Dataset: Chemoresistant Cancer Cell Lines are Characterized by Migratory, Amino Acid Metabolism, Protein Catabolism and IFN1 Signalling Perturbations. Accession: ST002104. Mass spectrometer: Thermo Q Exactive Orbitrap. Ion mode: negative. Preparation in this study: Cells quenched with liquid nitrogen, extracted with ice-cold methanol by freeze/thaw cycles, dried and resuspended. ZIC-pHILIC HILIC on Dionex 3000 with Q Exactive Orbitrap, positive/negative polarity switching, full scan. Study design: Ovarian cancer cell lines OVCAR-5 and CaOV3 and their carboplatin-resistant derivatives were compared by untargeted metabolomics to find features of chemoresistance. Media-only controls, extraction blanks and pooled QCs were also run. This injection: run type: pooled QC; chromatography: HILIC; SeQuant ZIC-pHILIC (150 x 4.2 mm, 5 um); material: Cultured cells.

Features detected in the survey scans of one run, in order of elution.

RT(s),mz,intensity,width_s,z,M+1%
439,125.0239,4.5e5,16,-,-
439,438.0542,4.2e5,9,-,-
439,578.4492,3.8e5,12,-,-
439,432.9507,3.8e5,10,-,-
440,576.9455,1.2e6,22,-,-
440,470.0265,9.0e5,12,1,34
440,660.0980,6.8e5,9,1,35
440,1095.9863,5.9e5,12,-,-
440,364.3257,4.4e5,11,3,107
440,424.0914,4.1e5,11,-,-
440,515.0238,1.6e6,19,-,-
440,258.0144,5.7e5,12,-,-
441,578.9460,1.7e6,21,-,-
441,302.9777,6.4e5,13,-,-
441,884.4887,5.9e5,16,-,-
441,532.9554,4.7e5,18,-,-
443,534.9528,4.3e5,19,-,-
444,87.0449,2.6e6,16,1,7
444,96.9353,1.5e6,17,-,-
444,652.4919,5.5e5,21,-,-
445,478.6232,1.1e6,57,-,-
445,559.5638,5.5e5,16,-,-
449,217.8496,1.3e6,23,-,-
449,290.8141,5.3e5,19,-,-
449,187.8389,4.7e5,21,-,-
450,171.8711,3.9e5,22,-,-
450,306.7820,7.3e5,19,-,-
450,176.8674,4.3e5,15,-,-
450,288.8163,3.8e5,18,-,-
451,219.8475,1.5e6,20,-,-
451,161.8842,5.3e5,23,-,-
452,96.9353,2.7e6,8,-,-
452,308.7802,1.0e6,26,-,-
452,310.7781,7.1e5,21,-,-
452,221.8452,6.9e5,24,-,-
452,138.0557,4.4e5,21,-,-
452,397.7121,4.3e5,16,-,-
453,98.9335,1.5e6,29,-,-
453,147.0660,1.4e6,19,-,-
453,201.8819,5.3e5,22,-,-
453,205.8001,4.4e5,5,-,-
454,232.7634,2.8e6,65,-,-
454,585.2029,7.7e5,69,1,21
454,236.7584,7.6e5,57,-,-
454,159.8865,7.1e5,62,-,-
455,96.9353,3.0e6,21,-,-
455,267.0900,5.4e5,12,-,-
455,169.8731,4.4e5,24,-,-
455,133.0414,3.9e5,14,-,-
456,137.0352,4.4e5,15,-,-
457,189.8369,5.2e5,21,-,-
459,389.6907,1.3e6,112,-,-
459,199.8837,5.7e5,24,-,-
459,205.8158,4.0e5,14,-,-
459,85.0292,4.0e5,13,-,-
459,382.7009,3.9e5,56,-,-
460,515.3266,1.4e6,69,1,25
460,248.0227,5.8e5,15,-,-
461,249.9965,6.6e5,14,-,-
463,150.0557,1.7e6,14,-,-
463,399.0616,6.2e5,12,1,22
464,267.9621,1.8e6,15,1,10
464,345.1266,5.1e5,10,-,-
464,281.0869,4.9e5,11,-,-
465,144.0299,1.0e6,18,-,-
466,177.0223,2.2e6,15,1,7
466,247.9986,1.6e6,15,-,-
466,387.1765,1.0e6,12,-,-
466,176.0561,8.8e5,16,-,-
467,265.9646,2.4e6,16,1,13
468,613.3876,2.7e6,26,-,-
468,675.3882,1.5e6,24,1,38
469,384.6997,7.9e5,104,-,-
469,204.0332,7.5e5,13,-,-
470,614.3911,1.1e6,23,1,39
470,178.0465,4.6e5,11,-,-
471,186.1496,1.6e6,20,-,-
471,741.4968,4.1e5,67,-,-
472,87.0448,2.0e6,15,-,-
472,248.1498,4.6e5,13,-,-
473,230.1392,2.8e6,16,1,12
473,255.0883,1.3e6,20,1,18
473,300.7580,1.1e6,138,-,-
473,160.0976,1.0e6,15,-,-
474,133.9914,1.2e6,13,-,-
474,216.7949,8.4e5,64,-,-
474,204.0874,8.1e5,15,-,-
474,208.0279,7.8e5,13,-,-
474,208.8331,4.1e5,61,-,-
475,586.3271,5.6e5,11,1,33
476,212.7997,1.1e6,60,-,-
477,479.1955,1.9e6,19,1,27
478,234.7610,1.9e6,61,-,-
478,203.0017,1.1e6,15,-,-
478,205.8478,5.4e5,37,-,-
479,96.9353,3.2e6,8,-,-
479,214.7975,1.5e6,61,-,-
480,230.7658,1.6e6,62,-,-
481,655.3370,3.9e5,15,-,-
484,252.0872,1.5e6,15,1,17
484,164.0350,4.8e5,13,-,-
485,100.9853,5.5e5,31,-,-
485,192.0333,5.4e5,19,-,-
485,125.0353,4.8e5,11,-,-
486,178.8656,4.4e5,36,-,-
488,96.9353,3.2e6,6,-,-
488,295.7680,1.3e6,148,-,-
488,386.6977,6.7e5,91,-,-
489,297.7657,8.9e5,150,-,-
489,205.8518,6.4e5,138,-,-
489,305.7279,5.1e5,62,-,-
489,154.0141,5.0e5,13,-,-
490,316.0010,1.7e6,58,1,13
490,205.8663,5.3e5,26,-,-
491,293.7701,9.1e5,136,-,-
491,499.1350,5.1e5,29,-,-
492,103.0398,2.4e6,14,-,-
492,280.0250,5.7e5,20,-,-
492,371.2177,3.9e5,51,-,-
495,186.0402,5.2e5,13,-,-
495,188.0347,3.9e5,15,-,-
496,161.0450,5.5e5,26,-,-
499,218.0669,1.5e6,13,-,-
499,437.1783,3.8e5,10,-,-
500,180.0379,4.2e5,15,-,-
500,190.9519,4.0e5,11,-,-
500,210.9156,5.2e5,9,-,-
500,350.2543,4.5e5,44,-,-
500,205.8686,4.0e5,6,-,-
501,103.0398,3.3e6,9,1,6
501,208.9180,7.2e5,8,-,-
504,465.1798,5.0e5,18,-,-
505,438.1332,6.5e5,19,-,-
507,218.5629,6.2e5,11,-,-
507,291.0981,4.5e5,15,-,-
509,189.0335,1.0e6,21,-,-
509,672.4365,8.1e5,12,1,41
510,160.0611,1.8e6,15,-,-
513,281.0984,3.2e6,14,1,13
513,445.1986,4.4e5,9,-,-
513,322.0760,4.4e5,9,-,-
514,218.0809,4.3e5,12,-,-
515,222.0966,5.3e5,13,-,-
515,146.0818,4.5e5,16,-,-
515,240.0851,4.1e5,17,-,-
515,88.0402,4.0e5,17,-,-
518,306.1035,5.6e5,15,-,-
519,324.0354,5.8e5,16,-,-
519,243.0800,5.5e5,14,-,-
520,537.9320,7.0e5,15,-,-
520,479.1592,4.4e5,16,-,-
520,175.0470,1.9e6,15,-,-
520,373.0827,9.6e5,26,-,-
520,188.0623,6.2e5,13,-,-
521,273.1239,1.2e6,14,1,16
521,369.0335,7.0e5,15,-,-
521,137.0716,6.3e5,12,-,-
521,803.4371,6.2e5,17,1,48
521,721.1422,4.5e5,11,-,-
522,117.0342,9.1e5,15,-,-
522,562.1892,4.5e5,19,-,-
522,273.8394,4.3e5,15,-,-
523,413.0226,2.2e6,20,1,20
523,307.0820,5.8e5,11,-,-
523,628.8626,5.0e5,17,-,-
523,275.8370,4.7e5,16,-,-
523,384.9011,4.6e5,13,-,-
524,196.0723,1.2e6,18,-,-
524,307.0536,5.1e5,5,-,-
524,255.8730,4.9e5,18,-,-
524,205.8681,4.9e5,5,-,-
524,382.9033,4.7e5,10,-,-
524,541.9275,4.2e5,15,-,-
525,407.0072,9.2e5,15,1,21
525,539.9303,8.0e5,14,-,-
525,326.1240,7.7e5,36,-,-
525,195.0326,5.0e5,15,-,-
525,325.0427,4.5e5,14,-,-
526,274.8004,3.2e6,154,-,-
526,257.9941,4.0e5,13,-,-
527,278.7967,2.0e6,145,-,-
527,473.8336,5.3e5,12,-,-
528,405.0099,1.1e6,17,-,-
528,448.9995,4.1e5,15,-,-
529,189.8642,2.6e6,145,-,-
530,117.0554,4.7e5,40,-,-
531,277.0169,7.9e5,14,-,-
531,205.8055,4.0e5,37,-,-
534,96.9353,2.7e6,10,-,-
534,144.0299,1.1e6,15,-,-
535,171.0407,4.5e5,15,-,-
536,203.0670,6.1e5,14,-,-
537,242.0121,4.1e5,23,-,-
538,288.1085,8.7e5,15,-,-
538,205.7947,4.6e5,18,-,-
539,96.9353,3.5e6,5,-,-
539,176.8673,4.1e5,20,-,-
540,315.7727,1.1e6,16,-,-
540,319.7690,6.8e5,15,-,-
540,194.0453,5.4e5,13,-,-
